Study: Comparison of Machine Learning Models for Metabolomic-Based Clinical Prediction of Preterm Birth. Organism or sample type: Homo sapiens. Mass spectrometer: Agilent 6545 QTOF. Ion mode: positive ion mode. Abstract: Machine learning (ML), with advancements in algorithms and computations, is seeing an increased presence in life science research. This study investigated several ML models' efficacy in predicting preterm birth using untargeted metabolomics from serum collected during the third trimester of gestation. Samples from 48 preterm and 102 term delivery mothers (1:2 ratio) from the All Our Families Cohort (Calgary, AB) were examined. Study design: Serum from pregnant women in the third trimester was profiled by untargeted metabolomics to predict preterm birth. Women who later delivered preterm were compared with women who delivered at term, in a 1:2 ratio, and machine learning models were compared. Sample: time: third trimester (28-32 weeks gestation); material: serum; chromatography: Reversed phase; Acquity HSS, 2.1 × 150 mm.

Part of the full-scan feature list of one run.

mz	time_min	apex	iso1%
253.104	7.10	1.5e3	-
623.396	7.11	1.6e3	-
579.369	7.11	1.4e3	26
211.093	7.11	5.3e2	-
279.155	7.11	2.5e3	16
251.124	7.11	1.5e3	-
274.237	7.11	9.9e2	-
315.176	7.12	2.9e3	14
668.425	7.12	4.9e2	-
407.202	7.13	1.1e3	-
367.720	7.13	4.7e2	-
585.268	7.13	4.5e2	-
142.976	7.14	1.2e3	-
327.176	7.14	4.8e2	-
389.232	7.15	1.7e3	39
667.422	7.15	1.6e3	-
711.448	7.15	1.1e3	-
624.399	7.15	4.9e2	-
341.192	7.15	1.9e3	20
367.218	7.15	1.2e3	-
186.956	7.15	9.7e2	-
142.041	7.15	7.1e2	-
160.957	7.15	6.2e2	-
309.129	7.16	1.2e3	-
145.065	7.16	9.7e2	-
185.057	7.16	4.7e2	-
279.119	7.16	4.7e2	-
163.075	7.17	2.3e3	17
755.474	7.17	6.8e2	-
117.069	7.17	6.5e2	-
411.244	7.17	2.0e3	-
286.957	7.17	6.0e2	-
376.126	7.18	1.1e3	-
205.119	7.18	1.0e3	-
284.960	7.18	6.3e2	-
537.301	7.18	5.0e2	-
185.569	7.18	1.1e3	-
455.772	7.18	6.6e2	-
239.163	7.19	1.7e3	-
320.182	7.19	1.6e3	-
328.095	7.19	1.4e3	-
329.103	7.19	1.3e3	-
381.186	7.19	1.1e3	23
320.242	7.19	9.4e2	-
398.108	7.19	9.0e2	-
369.122	7.19	7.0e2	-
411.746	7.19	7.0e2	-
169.594	7.19	6.8e2	-
615.308	7.19	6.6e2	-
221.153	7.19	6.5e2	-
295.157	7.19	5.2e2	-
227.059	7.20	3.1e3	12
359.136	7.20	2.8e3	13
382.143	7.20	2.2e3	15
171.101	7.20	1.5e3	-
125.096	7.20	1.2e3	-
203.093	7.20	8.2e2	-
609.290	7.20	6.8e2	-
381.118	7.20	5.7e2	-
602.273	7.20	5.6e2	-
254.247	7.20	5.6e2	-
354.157	7.20	5.1e2	-
331.104	7.20	4.5e2	-
433.259	7.20	1.6e3	47
158.153	7.20	1.2e3	-
292.211	7.20	6.7e2	-
404.125	7.21	7.1e2	-
244.262	7.21	6.3e2	-
393.187	7.21	6.1e2	-
128.951	7.21	1.4e3	-
301.198	7.21	1.2e3	-
799.500	7.21	4.6e2	-
648.333	7.22	6.5e2	-
455.271	7.22	1.8e3	-
626.351	7.22	1.2e3	33
324.213	7.22	9.3e2	-
373.218	7.22	6.3e2	-
311.145	7.22	4.5e2	-
223.096	7.23	1.7e3	-
160.544	7.23	5.4e2	-
181.085	7.23	1.4e3	-
285.166	7.23	4.9e2	-
477.284	7.24	1.3e3	51
521.311	7.24	9.1e2	-
353.192	7.24	6.2e2	-
488.300	7.24	5.4e2	-
543.323	7.25	6.1e2	53
499.297	7.25	1.2e3	54
313.160	7.25	5.9e2	-
391.208	7.25	5.0e2	-
310.169	7.25	4.6e2	-
217.119	7.26	1.3e3	-
521.811	7.26	4.8e2	-
57.069	7.26	1.6e3	-
313.096	7.26	1.5e3	-
150.072	7.26	1.4e3	-
339.177	7.26	1.4e3	-
490.221	7.26	9.3e2	-
531.283	7.26	6.4e2	-
112.990	7.26	5.4e2	-
309.166	7.27	2.1e3	-
172.027	7.27	2.0e3	-
521.262	7.27	1.5e3	27
109.101	7.27	1.1e3	-
230.144	7.27	1.0e3	-
375.220	7.27	9.9e2	-
538.251	7.27	8.2e2	-
190.000	7.27	6.2e2	-
145.122	7.27	5.8e2	-
388.087	7.27	5.7e2	-
240.129	7.27	5.3e2	-
371.097	7.27	5.3e2	-
86.517	7.27	5.3e2	-
188.000	7.27	1.6e3	-
327.140	7.27	1.2e3	-
246.118	7.27	8.3e2	-
321.166	7.27	5.3e2	-
459.291	7.27	5.0e2	-
255.116	7.27	4.9e2	-
170.083	7.28	1.8e3	-
175.080	7.28	8.6e2	-
405.077	7.28	6.4e2	-
318.075	7.28	5.6e2	-
249.108	7.28	1.2e3	-
345.223	7.28	1.1e3	-
291.156	7.28	6.5e2	-
208.169	7.28	5.8e2	-
191.104	7.29	5.5e2	-
499.250	7.30	1.4e3	20
96.960	7.31	6.6e2	-
325.160	7.31	7.1e2	-
565.336	7.31	5.2e2	-
265.176	7.32	1.6e3	-
389.249	7.32	2.1e3	-
433.275	7.32	1.8e3	-
410.289	7.32	6.9e2	-
70.991	7.32	6.0e2	-
295.069	7.32	5.6e2	-
247.130	7.33	1.6e3	-
219.099	7.33	5.8e2	-
208.139	7.34	1.4e3	-
193.119	7.36	1.3e3	-
329.194	7.36	7.1e2	-
167.142	7.36	5.6e2	-
105.033	7.36	5.6e2	-
125.986	7.36	3.0e3	-
477.301	7.36	1.0e3	-
91.007	7.36	6.6e2	-
337.197	7.36	5.7e2	-
353.190	7.36	4.8e2	-
499.229	7.36	4.8e2	-
323.079	7.36	4.6e2	-
239.127	7.37	1.9e3	-
91.504	7.37	1.1e3	-
159.554	7.37	6.3e2	-
355.210	7.38	1.5e3	21
69.994	7.38	1.5e3	-
84.959	7.38	1.4e3	-
216.097	7.38	9.4e2	-
271.049	7.38	8.7e2	-
90.507	7.38	2.7e3	-
390.249	7.38	1.4e3	-
206.088	7.38	9.3e2	-
296.255	7.38	8.8e2	-
210.079	7.38	8.1e2	-
243.054	7.38	7.6e2	-
199.180	7.38	7.2e2	-
169.053	7.38	6.2e2	-
355.143	7.38	4.8e2	-
311.182	7.39	1.6e3	20
391.208	7.39	6.6e2	-
158.153	7.39	5.8e2	-
87.044	7.40	5.2e2	-
205.143	7.41	8.5e2	-
332.182	7.41	3.0e3	-
233.112	7.41	7.3e2	-
237.109	7.41	6.8e2	-
175.080	7.42	1.1e3	-
230.248	7.42	1.1e3	-
129.057	7.42	7.7e2	-
170.083	7.42	2.5e3	-
367.172	7.42	2.2e3	21
315.163	7.42	8.8e2	-
307.102	7.42	5.6e2	-
397.182	7.43	5.4e2	-
287.131	7.43	5.2e2	-
240.129	7.43	2.6e3	25
606.239	7.43	8.2e2	-
623.229	7.43	7.6e2	-
589.249	7.43	6.5e2	-
525.255	7.43	5.7e2	-
226.951	7.43	4.9e2	-
107.966	7.44	2.9e3	-
355.194	7.44	2.4e3	43
248.117	7.44	2.1e3	27
57.069	7.44	2.0e3	-
365.124	7.44	1.7e3	19
109.101	7.44	1.4e3	-
475.256	7.44	1.3e3	26
456.283	7.44	1.2e3	67
482.738	7.44	1.2e3	52
366.181	7.44	1.0e3	40
356.695	7.44	8.3e2	-
511.232	7.44	7.4e2	-
456.074	7.44	6.0e2	-
231.143	7.44	5.8e2	-
305.115	7.44	5.3e2	-
505.283	7.44	4.5e2	-
188.000	7.44	3.2e3	-
388.087	7.44	2.4e3	14
405.077	7.44	1.9e3	-
190.000	7.44	1.8e3	-
183.069	7.44	1.8e3	-
512.202	7.44	1.4e3	24
223.048	7.44	1.0e3	-
373.663	7.44	1.0e3	76
357.193	7.44	1.0e3	39
321.084	7.44	9.5e2	-
488.226	7.44	9.3e2	-
260.931	7.44	7.4e2	-
179.070	7.44	6.2e2	-
401.219	7.44	5.7e2	-
361.127	7.44	5.6e2	-
192.944	7.44	5.3e2	-
485.259	7.44	4.9e2	-
283.129	7.44	4.9e2	-
410.069	7.44	4.8e2	-
377.191	7.44	4.7e2	-
371.098	7.45	2.9e3	12
230.144	7.45	2.9e3	35
309.128	7.45	2.9e3	14
263.123	7.45	2.4e3	15
349.155	7.45	1.7e3	-
257.105	7.45	1.4e3	-
243.940	7.45	1.1e3	-
369.188	7.45	1.1e3	-
140.068	7.45	8.4e2	-
145.122	7.45	8.1e2	-
191.996	7.45	7.8e2	-
245.620	7.45	7.3e2	-
151.566	7.45	5.6e2	-
350.215	7.45	5.2e2	-
473.065	7.45	5.1e2	-
305.911	7.45	4.9e2	-
304.114	7.46	2.9e3	-
356.194	7.46	1.8e3	-
319.082	7.46	1.6e3	-
325.092	7.46	1.3e3	-
364.116	7.46	9.2e2	-
367.125	7.46	8.2e2	-
574.173	7.46	6.4e2	-
259.136	7.46	5.8e2	-
376.183	7.46	5.6e2	-
276.156	7.46	1.0e3	-
439.085	7.46	4.6e2	-
313.096	7.47	9.8e2	-
318.075	7.47	1.4e3	-
245.114	7.48	1.7e3	-
112.990	7.48	8.1e2	-
361.197	7.48	4.9e2	-
150.072	7.48	3.2e3	16
172.028	7.48	2.4e3	-
369.223	7.48	1.3e3	-
290.267	7.48	1.2e3	-
385.182	7.48	7.0e2	-
409.182	7.48	5.8e2	-
289.140	7.49	1.4e3	-
392.729	7.49	1.1e3	62
211.169	7.49	5.8e2	-
313.197	7.49	1.3e3	-
310.199	7.49	1.0e3	-
292.190	7.49	9.2e2	-
155.107	7.49	5.4e2	-
283.653	7.50	5.6e2	-
293.135	7.51	1.2e3	-
315.177	7.51	6.1e2	-
259.129	7.51	5.2e2	-
251.124	7.52	3.2e3	14
170.584	7.52	4.7e2	-
311.146	7.52	9.6e2	-
359.202	7.52	7.2e2	-
261.145	7.52	5.6e2	-
263.161	7.53	1.9e3	-
293.171	7.53	1.5e3	-
295.187	7.53	7.7e2	-
403.228	7.53	5.3e2	-
139.112	7.53	5.0e2	-
211.130	7.54	1.8e3	-
179.104	7.54	4.8e2	-
233.106	7.54	1.3e3	-
163.112	7.54	7.2e2	-
321.164	7.55	8.5e2	-
206.152	7.55	5.8e2	-
244.263	7.56	4.6e2	-
374.226	7.57	7.9e2	47
367.210	7.57	2.7e3	21
506.305	7.57	1.4e3	51
212.088	7.57	1.4e3	30
528.318	7.57	1.1e3	61
232.601	7.57	8.7e2	-
338.164	7.57	6.9e2	-
402.247	7.57	5.9e2	-
272.257	7.57	5.6e2	-
440.265	7.58	1.7e3	49
418.754	7.58	6.4e2	-
492.180	7.58	5.2e2	-
451.228	7.58	4.7e2	-
462.279	7.58	1.6e3	51
396.239	7.58	1.4e3	43
259.093	7.58	1.2e3	-
594.357	7.58	5.6e2	-
484.292	7.59	1.7e3	45
219.135	7.59	6.0e2	-
410.289	7.59	5.9e2	-
637.411	7.59	5.7e2	-
769.490	7.59	5.3e2	-
418.253	7.60	1.8e3	-
550.331	7.60	9.8e2	58
681.438	7.60	8.2e2	-
725.464	7.60	7.6e2	-
302.214	7.60	1.6e3	-
148.562	7.60	8.6e2	-
239.125	7.61	2.7e3	11
309.144	7.61	5.5e2	-
255.090	7.61	4.9e2	-
89.507	7.62	2.5e3	-
132.004	7.62	1.7e3	-
177.007	7.62	5.4e2	-
199.132	7.62	7.7e2	-
572.344	7.62	7.2e2	-
281.134	7.63	6.2e2	-
289.176	7.63	5.2e2	-
593.385	7.64	4.8e2	-
172.169	7.65	6.4e2	-
304.283	7.66	8.8e2	-
335.182	7.66	7.8e2	-
288.289	7.66	7.5e2	-
286.143	7.67	1.8e3	18
267.156	7.67	7.9e2	-
98.096	7.68	1.9e3	-
249.109	7.68	4.7e2	-
244.263	7.69	1.6e3	-
277.140	7.69	1.1e3	-
307.150	7.69	2.3e3	15
81.520	7.70	9.2e2	-
315.215	7.70	7.4e2	-
203.104	7.70	1.4e3	-
181.122	7.70	8.9e2	-
285.168	7.71	7.9e2	-
289.141	7.71	7.5e2	-
241.177	7.71	4.8e2	-
343.294	7.72	1.1e3	21
491.281	7.72	4.8e2	-
253.140	7.72	7.7e2	-
206.118	7.72	6.6e2	-
288.645	7.72	4.5e2	-
285.257	7.73	2.0e3	23
268.188	7.73	1.8e3	14
279.155	7.73	1.3e3	-
519.291	7.73	4.8e2	-
397.182	7.73	7.3e2	-
231.062	7.73	5.8e2	-
147.030	7.74	8.5e2	-
297.130	7.74	8.2e2	-
395.202	7.74	5.7e2	-
252.183	7.74	4.7e2	-
68.993	7.74	1.7e3	-
423.196	7.74	5.4e2	-
271.189	7.75	1.8e3	-
237.146	7.75	1.3e3	-
408.205	7.75	5.2e2	-
208.133	7.75	2.2e3	12
289.200	7.75	1.8e3	-
333.164	7.75	6.0e2	-
184.591	7.76	9.7e2	-
180.102	7.77	7.3e2	-
302.268	7.78	1.0e3	-
441.208	7.78	7.4e2	-
363.213	7.79	5.0e2	-
255.167	7.80	1.2e3	-
316.187	7.80	6.7e2	-
437.176	7.81	9.6e2	-
172.169	7.82	1.0e3	-
235.130	7.82	8.2e2	-
283.150	7.83	4.8e2	-
242.284	7.83	6.5e2	-
309.165	7.83	6.3e2	-
281.172	7.84	8.3e2	-
313.160	7.84	6.6e2	-
208.065	7.84	5.0e2	-
122.964	7.85	5.9e2	-
209.114	7.85	7.5e2	-
119.067	7.85	6.9e2	-
251.124	7.86	2.4e3	14
180.136	7.86	2.2e3	-
351.215	7.86	6.7e2	-
139.581	7.86	5.3e2	-
461.272	7.86	5.1e2	-
483.255	7.86	2.5e3	21
391.208	7.86	1.0e3	-
